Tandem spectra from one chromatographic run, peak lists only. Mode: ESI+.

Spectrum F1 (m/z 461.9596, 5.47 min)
98.072:4,110.071:100,111.074:6,127.098:2,153.077:2,459.961:18,461.959:41

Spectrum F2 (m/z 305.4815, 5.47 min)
106.065:7,110.072:6,134.060:69,135.064:6,148.076:13,149.083:100,150.086:9,197.968:15,199.965:14,212.991:14,214.989:13,228.002:87,229.005:9,230.000:85,231.003:9,264.868:9,278.884:9,296.968:8

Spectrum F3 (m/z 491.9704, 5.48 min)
97.064:2,98.071:4,109.064:5,110.072:100,111.075:5,122.072:16,127.098:4,153.077:9,294.879:2,473.959:3,475.957:2,489.972:16,491.970:35

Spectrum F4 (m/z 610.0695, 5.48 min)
86.097:4,100.113:2,110.071:2,149.084:2,228.001:4,230.000:5,352.970:3,388.986:10,390.984:18,391.987:3,392.981:10,535.039:2,567.064:2,578.044:3,607.034:5,607.956:5,608.070:49,610.069:100

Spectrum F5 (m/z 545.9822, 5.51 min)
83.060:4,95.061:100,96.065:6,109.040:8,112.087:18,126.066:5,138.066:70,139.070:5,262.870:5,264.867:5,346.939:6,472.981:4,515.989:4,525.981:6,543.982:49,545.981:84

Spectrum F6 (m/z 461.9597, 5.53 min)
98.072:3,110.071:100,111.074:6,127.098:2,459.961:19,461.959:47

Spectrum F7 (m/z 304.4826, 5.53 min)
106.065:7,118.065:6,134.060:73,135.064:7,148.076:13,149.083:100,150.087:9,197.967:14,199.966:14,212.991:14,214.989:12,228.002:91,229.005:9,230.000:87,231.003:9,278.884:7,295.969:8,296.968:8

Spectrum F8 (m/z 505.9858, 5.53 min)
82.066:3,96.056:21,97.064:12,110.072:25,122.071:9,124.087:100,125.090:6,141.114:15,167.093:45,168.095:4,194.104:4,210.099:4,292.881:4,294.878:7,296.877:3,503.987:37,505.985:78

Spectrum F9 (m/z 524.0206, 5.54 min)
126.065:3,138.067:4,142.061:4,183.088:20,190.072:4,250.994:4,252.992:4,388.986:13,390.983:25,392.983:12,491.957:4,493.968:7,521.986:15,522.023:49,524.021:100

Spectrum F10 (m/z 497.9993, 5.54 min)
72.081:6,87.079:4,97.076:4,98.060:15,110.072:7,114.102:6,131.129:4,157.108:17,200.115:8,228.002:3,230.000:4,278.883:3,294.879:14,296.877:7,494.974:5,495.004:7,496.000:100,497.999:54

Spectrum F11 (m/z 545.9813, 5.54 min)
82.053:2,95.061:100,96.064:6,112.087:12,138.066:66,139.069:4,262.870:2,264.868:5,266.867:2,525.983:2,543.982:41,545.981:83

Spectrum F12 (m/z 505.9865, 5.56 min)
96.056:23,97.064:13,110.072:30,122.071:8,124.050:3,124.087:100,125.090:7,140.082:3,141.113:17,167.093:44,168.095:3,194.104:5,210.099:5,292.881:4,294.879:8,296.877:3,503.987:37,505.985:80

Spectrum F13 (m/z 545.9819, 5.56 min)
68.050:3,95.061:100,96.064:6,112.087:13,138.066:73,139.069:5,264.868:5,525.982:3,543.983:43,545.981:87

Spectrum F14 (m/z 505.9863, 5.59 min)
96.056:22,97.064:13,110.072:25,122.072:14,123.077:3,124.051:5,124.087:100,125.090:7,141.113:16,167.092:42,168.096:3,194.103:5,210.099:5,292.881:4,294.879:8,296.876:3,503.988:34,505.985:77

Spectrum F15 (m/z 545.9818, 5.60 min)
95.061:100,96.064:6,112.087:15,138.066:70,139.069:5,264.868:5,543.982:44,545.981:87

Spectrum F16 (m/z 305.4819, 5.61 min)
106.065:6,121.065:6,134.060:76,135.064:8,148.076:12,149.083:100,150.087:9,197.968:13,199.965:13,212.990:13,214.988:12,228.001:89,229.005:8,229.999:88,231.002:7,278.884:6,295.969:6,296.967:8

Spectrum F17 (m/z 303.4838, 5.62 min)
106.066:8,121.065:6,134.060:68,148.076:12,149.083:100,150.087:8,197.967:15,199.965:10,212.990:13,214.989:13,228.001:94,229.004:10,230.000:78,231.003:6,274.963:7,278.884:8,295.968:11,296.967:6

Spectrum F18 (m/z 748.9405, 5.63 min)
290.901:5,292.899:13,294.897:6,349.974:39,350.978:6,351.972:100,352.976:12,353.970:42,354.973:5

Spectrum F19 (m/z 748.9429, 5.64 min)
290.901:5,292.899:13,294.897:5,349.974:38,350.978:6,351.972:100,352.976:13,353.971:40,354.974:5

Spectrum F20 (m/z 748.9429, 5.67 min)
290.901:5,292.899:13,294.897:5,349.975:39,350.978:6,351.972:100,352.976:12,353.971:41,354.974:4

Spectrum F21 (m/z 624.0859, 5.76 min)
351.972:6,353.969:7,388.986:10,390.983:24,391.987:4,392.982:12,592.060:5,622.029:27,622.086:52,624.085:100

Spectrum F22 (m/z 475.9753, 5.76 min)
96.056:7,110.071:10,112.088:4,124.051:9,124.087:100,125.089:7,141.114:10,167.093:8,333.943:11,335.941:5,473.978:23,475.976:51

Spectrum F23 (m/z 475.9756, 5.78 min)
96.056:13,97.064:6,110.071:12,122.072:3,124.051:7,124.087:100,125.090:6,141.113:15,167.093:11,296.876:3,317.090:4,333.944:5,335.942:3,473.977:23,475.974:51

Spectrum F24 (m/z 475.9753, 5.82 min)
96.056:16,97.063:7,110.072:17,122.072:5,124.051:14,124.087:100,125.090:6,141.113:16,167.093:15,296.877:6,333.944:7,335.942:4,473.976:30,475.975:68

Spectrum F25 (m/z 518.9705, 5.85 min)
82.053:5,95.061:100,96.064:6,110.072:7,112.087:26,122.071:4,124.087:4,136.087:10,138.066:41,138.103:4,139.069:3,262.870:6,264.868:10,266.867:5,516.973:43,518.970:95

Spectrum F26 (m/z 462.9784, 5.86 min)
95.061:4,98.072:3,110.072:100,111.074:5,278.885:4,459.961:3,460.980:14,462.979:35

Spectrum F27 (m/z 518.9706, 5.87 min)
82.053:4,95.061:100,96.064:8,110.071:11,112.087:25,122.072:4,124.087:5,136.087:16,138.066:39,138.102:6,181.109:5,262.870:5,264.868:10,266.865:4,487.976:5,489.966:4,516.972:46,518.970:95

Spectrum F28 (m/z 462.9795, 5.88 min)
95.061:4,98.071:5,110.072:100,111.074:6,138.067:5,278.884:7,280.882:4,442.954:3,459.962:3,460.980:15,462.979:37

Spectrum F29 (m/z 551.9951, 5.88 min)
94.066:4,96.045:8,110.072:8,126.066:5,136.087:32,138.066:100,139.069:5,155.093:7,181.072:38,208.083:14,278.884:4,294.879:4,517.972:15,519.966:33,520.969:5,521.964:15,522.965:3,550.014:5

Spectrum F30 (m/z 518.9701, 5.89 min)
95.061:100,96.064:8,110.071:18,111.079:8,112.087:22,122.071:4,124.087:16,136.087:23,138.066:51,138.103:15,155.129:5,181.108:15,262.871:6,264.868:10,487.965:5,489.956:7,516.971:34,518.970:67

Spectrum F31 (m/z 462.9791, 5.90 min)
95.061:6,98.071:4,110.071:100,111.074:6,138.066:5,278.883:8,280.882:5,335.941:2,442.954:6,444.952:4,459.961:2,460.977:18,462.979:39

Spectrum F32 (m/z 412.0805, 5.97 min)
95.061:5,96.056:21,97.063:9,110.071:24,122.071:9,124.087:100,125.090:5,136.088:3,141.114:19,167.093:18,185.967:4,198.976:6,200.974:6,381.021:4,410.083:77,412.081:84

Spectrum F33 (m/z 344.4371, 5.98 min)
132.045:10,133.052:8,147.068:24,148.075:15,197.968:5,211.971:38,213.969:37,226.994:34,227.997:5,228.992:35,276.886:4,278.884:9,305.913:49,306.916:5,307.910:100,308.914:10,309.908:48,310.912:5

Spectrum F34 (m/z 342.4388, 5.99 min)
132.045:7,133.052:6,147.068:18,148.076:12,197.967:4,211.971:33,213.969:27,226.994:33,227.997:4,228.992:26,276.886:4,278.884:7,292.900:4,305.912:58,306.916:5,307.910:100,308.914:9,309.908:31

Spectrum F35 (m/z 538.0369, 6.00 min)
110.071:26,122.071:9,124.051:13,228.994:4,250.995:4,252.993:4,305.912:5,307.911:12,309.909:6,352.968:8,388.985:12,390.985:24,391.987:4,392.982:12,503.968:7,535.980:15,536.039:41,538.037:100

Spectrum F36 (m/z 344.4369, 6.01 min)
132.045:10,133.052:8,147.068:21,148.076:14,197.968:4,199.966:5,211.971:38,213.969:35,226.994:36,227.997:5,228.992:34,278.884:9,305.912:50,306.915:5,307.910:100,308.914:10,309.908:48,310.912:5

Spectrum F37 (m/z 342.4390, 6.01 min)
132.045:8,133.052:6,147.068:17,148.076:12,197.968:4,199.967:3,211.971:34,213.969:24,226.994:33,228.992:24,276.885:4,278.884:7,292.899:5,305.913:60,306.916:6,307.911:100,308.914:8,309.908:30

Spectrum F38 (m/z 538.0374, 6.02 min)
110.072:15,122.071:13,124.051:6,228.992:5,307.910:10,309.910:6,344.939:6,352.969:6,354.967:5,388.986:11,390.985:25,391.986:5,392.983:12,535.979:9,536.040:42,538.037:100

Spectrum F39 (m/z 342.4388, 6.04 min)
132.045:9,133.052:8,147.068:23,148.075:15,197.968:6,199.966:5,211.971:39,213.969:30,226.994:38,228.992:30,276.886:5,277.877:4,278.884:9,305.912:56,306.916:6,307.910:100,308.914:9,309.908:29

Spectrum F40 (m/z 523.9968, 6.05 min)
96.056:11,98.061:9,108.056:5,125.083:28,126.066:7,138.066:8,140.082:100,141.084:5,151.061:20,183.088:5,457.947:9,459.944:20,461.944:8,489.971:36,490.973:8,491.970:78,492.972:12,493.968:36

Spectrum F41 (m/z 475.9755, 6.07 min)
69.046:4,97.064:4,98.072:4,110.072:100,111.075:6,120.081:2,124.087:10,153.077:30,182.945:5,184.943:5,276.886:15,278.884:34,279.888:3,280.882:15,473.977:27,475.975:66

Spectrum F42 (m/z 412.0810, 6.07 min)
82.065:3,96.056:21,97.064:9,110.071:16,122.071:3,124.087:100,125.090:7,141.114:18,167.093:21,194.103:2,198.975:5,200.973:7,410.082:84,412.080:92

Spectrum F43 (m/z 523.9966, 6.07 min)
96.056:10,98.061:9,110.071:6,125.083:26,126.067:7,138.066:8,140.082:100,141.085:5,151.062:22,457.946:10,459.944:19,461.941:8,489.972:37,490.976:8,491.970:83,492.974:13,493.969:35,494.972:5

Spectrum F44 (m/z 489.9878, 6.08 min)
95.061:6,96.056:27,97.064:12,98.071:4,110.072:37,122.072:14,124.051:38,124.087:67,141.113:7,167.093:62,168.096:7,182.944:6,184.941:7,276.887:23,278.884:50,280.882:20,487.993:47,489.991:100

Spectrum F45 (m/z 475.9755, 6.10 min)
69.045:4,97.064:3,98.072:3,110.071:100,111.074:5,124.087:5,153.077:31,154.080:2,182.944:5,184.942:5,276.886:13,278.884:30,279.887:3,280.882:14,473.977:32,475.975:77

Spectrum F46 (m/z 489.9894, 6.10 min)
95.061:8,96.056:23,97.063:7,110.071:36,122.071:9,124.051:36,124.087:70,125.087:4,141.113:7,167.093:56,168.096:4,182.944:8,184.943:6,276.886:19,278.884:46,280.882:19,487.991:47,489.990:100

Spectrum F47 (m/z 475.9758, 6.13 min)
69.045:4,97.063:3,98.072:3,110.072:100,111.074:5,124.087:3,127.098:2,153.077:31,182.944:5,184.943:5,276.886:14,278.884:29,279.887:2,280.882:13,473.977:33,475.975:75

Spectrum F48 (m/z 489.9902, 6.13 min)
95.061:9,96.056:20,97.064:6,110.072:39,122.071:11,124.051:19,124.087:71,125.084:6,141.114:6,167.093:55,168.096:6,182.944:5,184.942:6,276.885:21,278.884:42,280.882:20,487.993:47,489.990:100

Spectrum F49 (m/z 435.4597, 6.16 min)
95.061:5,98.072:15,110.072:100,111.075:5,122.071:9,127.098:9,240.973:5,289.858:5,291.856:5,292.881:33,294.879:53,296.877:24,345.051:9,360.075:6,377.078:8,418.948:6,419.089:5,435.459:7

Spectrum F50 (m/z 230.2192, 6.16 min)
121.065:6,220.205:10,221.213:19,228.203:25,230.219:100

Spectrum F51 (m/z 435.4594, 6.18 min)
98.072:14,110.072:100,111.075:6,127.098:9,240.974:5,242.972:5,291.856:8,292.881:31,294.879:53,296.877:24,306.878:5,332.859:7,345.052:5,377.078:6,417.949:4,418.949:5,419.948:4,435.460:8

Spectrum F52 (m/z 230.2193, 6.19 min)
219.199:5,220.206:12,221.214:18,222.222:6,228.204:18,230.219:100

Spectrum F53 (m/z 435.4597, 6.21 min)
95.061:6,98.072:13,110.072:100,111.075:5,127.098:8,240.974:7,242.971:6,291.856:6,292.881:32,294.879:54,296.877:25,306.878:6,330.861:5,332.858:7,345.051:5,377.077:6,418.948:6,435.461:8

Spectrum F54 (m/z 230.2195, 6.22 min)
220.207:10,221.214:23,228.204:17,230.219:100

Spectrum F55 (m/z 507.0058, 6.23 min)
80.050:3,95.061:4,110.072:11,122.072:100,123.075:6,124.050:7,124.087:4,138.066:3,139.098:4,151.062:6,155.119:4,278.884:5,472.981:8,473.961:4,474.980:19,476.980:7,507.005:5

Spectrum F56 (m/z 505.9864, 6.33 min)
80.050:3,110.071:6,122.071:100,123.074:6,126.066:6,274.202:6,485.978:5,487.975:12,488.979:2,489.973:16,490.976:2,491.971:4,503.989:3,504.316:12,505.986:7

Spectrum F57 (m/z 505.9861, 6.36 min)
80.050:4,110.072:11,122.072:100,123.074:6,124.051:9,126.067:5,138.067:6,485.978:6,487.975:13,488.979:3,489.972:16,490.975:2,491.970:4,503.977:5,504.318:2,505.983:8

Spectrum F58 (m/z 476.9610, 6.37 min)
83.061:3,93.045:3,95.061:10,98.072:8,110.072:100,111.075:12,112.087:6,127.098:4,138.066:3,153.077:3,294.879:2,473.978:30,474.978:8

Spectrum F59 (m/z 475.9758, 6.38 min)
68.051:3,69.046:3,83.061:4,93.046:4,95.061:8,97.064:3,98.072:12,110.072:100,110.151:3,111.075:16,112.087:4,127.099:6,138.067:3,153.078:5,473.978:54,475.977:73

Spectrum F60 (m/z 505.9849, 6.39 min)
80.050:3,110.072:35,122.072:100,123.075:6,124.051:28,126.067:6,138.067:28,139.069:3,140.083:3,268.969:3,276.887:4,278.885:4,404.944:5,485.979:8,487.976:18,489.972:16,491.969:3,503.973:27

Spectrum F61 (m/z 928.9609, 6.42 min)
84.081:21,110.072:4,147.113:6,316.881:24,318.879:46,319.883:5,320.877:20,399.955:7,401.953:15,403.951:6,462.987:46,463.990:9,464.985:100,465.989:17,466.984:40,467.986:5,473.979:6,475.976:4

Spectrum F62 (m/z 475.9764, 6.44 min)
68.050:4,69.046:4,83.061:6,93.045:6,97.064:4,98.072:17,109.064:3,110.072:100,110.137:2,110.151:4,111.074:23,127.098:9,153.077:7,278.885:2,473.978:59,475.978:60

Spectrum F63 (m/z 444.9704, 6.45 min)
72.081:3,98.072:4,110.072:100,111.075:6,127.098:2,139.099:2,140.144:8,237.962:7,239.961:6,318.880:3,442.972:11,443.399:2,444.970:31

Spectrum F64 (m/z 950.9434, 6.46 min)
110.072:42,471.876:2,473.874:10,473.978:45,474.981:8,475.872:12,475.976:100,476.979:17,477.870:4,477.974:41,478.977:6

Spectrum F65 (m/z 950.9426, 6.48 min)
110.072:44,111.075:2,473.874:8,473.978:49,474.981:9,475.872:9,475.976:100,476.979:19,477.871:2,477.974:41,478.977:6

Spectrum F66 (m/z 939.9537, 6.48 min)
110.072:44,111.074:3,473.978:46,474.981:8,475.976:100,476.978:17,477.974:41,478.977:6

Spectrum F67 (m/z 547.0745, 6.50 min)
113.071:47,122.071:4,155.118:94,156.121:6,164.083:4,237.963:5,239.961:5,316.881:19,318.879:39,319.883:4,320.877:15,373.940:25,374.943:4,375.937:50,376.941:7,377.935:25,545.076:47,547.074:100

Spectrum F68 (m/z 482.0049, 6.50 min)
98.071:3,110.072:85,111.074:41,478.976:100,479.980:18,480.002:14,482.005:9

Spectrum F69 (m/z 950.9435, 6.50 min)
110.072:44,111.075:2,473.874:3,473.977:47,474.980:9,475.872:3,475.975:100,476.978:18,477.974:42,478.976:6

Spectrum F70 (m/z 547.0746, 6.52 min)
113.071:44,155.118:100,156.121:9,172.144:4,229.202:4,237.963:5,239.961:5,316.881:17,318.879:36,319.882:4,320.878:14,373.939:25,374.943:4,375.937:51,376.940:9,377.936:22,545.076:42,547.074:81

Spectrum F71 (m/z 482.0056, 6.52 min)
98.071:3,110.072:84,111.074:40,278.884:2,478.976:100,479.981:18,480.005:23,482.005:13

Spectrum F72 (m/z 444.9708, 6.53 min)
72.082:4,95.061:3,98.072:4,110.072:100,111.074:7,139.098:4,140.144:13,237.962:8,239.960:6,318.880:2,442.425:2,442.973:13,443.402:4,444.970:29

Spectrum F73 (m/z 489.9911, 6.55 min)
82.066:2,96.056:15,97.064:8,109.064:2,110.072:23,122.072:5,124.051:6,124.087:100,125.090:7,141.114:16,167.093:15,278.884:4,487.993:32,489.991:69

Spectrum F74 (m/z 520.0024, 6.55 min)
80.050:2,110.071:3,122.071:100,123.074:6,126.067:2,165.077:2,485.977:7,487.975:16,488.978:3,489.973:11,518.003:2,520.001:5

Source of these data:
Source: Pseudoceratina (sponge)
Preparation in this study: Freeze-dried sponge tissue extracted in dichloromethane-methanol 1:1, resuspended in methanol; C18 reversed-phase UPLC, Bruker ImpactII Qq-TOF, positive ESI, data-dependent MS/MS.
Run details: material: frozen sponge tissue; extract: dichloromethane-methanol (1:1); method: C18 reversed phase, positive ESI, Bruker ImpactII Qq-TOF
Title: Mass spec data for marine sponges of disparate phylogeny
